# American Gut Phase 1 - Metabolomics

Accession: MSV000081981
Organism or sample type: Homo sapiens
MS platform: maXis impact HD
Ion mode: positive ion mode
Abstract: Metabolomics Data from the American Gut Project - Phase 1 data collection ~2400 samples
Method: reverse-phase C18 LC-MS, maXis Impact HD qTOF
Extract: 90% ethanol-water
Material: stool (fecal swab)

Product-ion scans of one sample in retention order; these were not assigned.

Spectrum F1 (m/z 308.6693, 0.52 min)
132.102 (40),
157.097 (35),
159.035 (11),
200.108 (13),
213.123 (21),
244.167 (46),
265.158 (20),
265.185 (13),
298.142 (26),
308.670 (100)

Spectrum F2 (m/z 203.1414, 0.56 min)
85.867 (4),
86.097 (100),
101.062 (5),
104.052 (6),
112.041 (5),
133.101 (5),
157.093 (4),
175.124 (11),
185.096 (4),
203.138 (38)

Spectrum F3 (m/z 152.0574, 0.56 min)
98.990 (5),
128.022 (8),
129.011 (10),
134.047 (6),
136.015 (4),
152.059 (100)

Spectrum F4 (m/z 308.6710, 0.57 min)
130.088 (13),
147.110 (17),
157.097 (14),
161.089 (15),
185.093 (45),
202.130 (19),
226.033 (15),
244.167 (25),
265.154 (75),
308.670 (100)

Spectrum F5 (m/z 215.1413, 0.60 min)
115.849 (11),
116.071 (100),
119.073 (10),
122.103 (12),
123.956 (7),
151.940 (10),
187.140 (10),
197.122 (11),
199.143 (8),
215.138 (68)

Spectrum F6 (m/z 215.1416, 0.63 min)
113.021 (5),
116.071 (100),
117.073 (5),
118.087 (4),
128.947 (4),
129.100 (5),
147.109 (5),
182.032 (6),
187.070 (6),
215.141 (79)

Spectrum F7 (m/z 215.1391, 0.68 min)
116.036 (6),
116.071 (100),
124.075 (6),
129.102 (17),
144.102 (9),
185.918 (6),
191.964 (7),
202.032 (6),
213.107 (6),
215.141 (84)

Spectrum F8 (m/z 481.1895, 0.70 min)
110.067 (9),
152.107 (7),
166.086 (8),
203.090 (9),
237.127 (7),
273.059 (7),
371.679 (8),
463.184 (15),
479.126 (10),
481.188 (100)

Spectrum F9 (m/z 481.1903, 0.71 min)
120.080 (9),
138.054 (16),
166.078 (14),
186.077 (16),
186.106 (10),
302.134 (10),
358.008 (9),
369.012 (9),
465.197 (10),
481.190 (100)

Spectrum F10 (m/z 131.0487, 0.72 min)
84.966 (13),
86.098 (21),
88.953 (12),
97.006 (10),
103.055 (100),
104.061 (11),
112.077 (10),
119.015 (10),
127.002 (16),
131.050 (28)

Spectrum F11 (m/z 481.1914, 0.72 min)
126.054 (8),
152.075 (5),
166.085 (10),
233.055 (6),
293.148 (7),
314.973 (6),
457.808 (7),
463.186 (6),
479.183 (7),
481.194 (100)

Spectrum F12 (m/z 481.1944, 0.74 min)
84.043 (10),
138.053 (13),
144.067 (7),
204.091 (11),
241.058 (7),
370.059 (7),
424.455 (7),
447.185 (8),
463.197 (8),
481.187 (100)
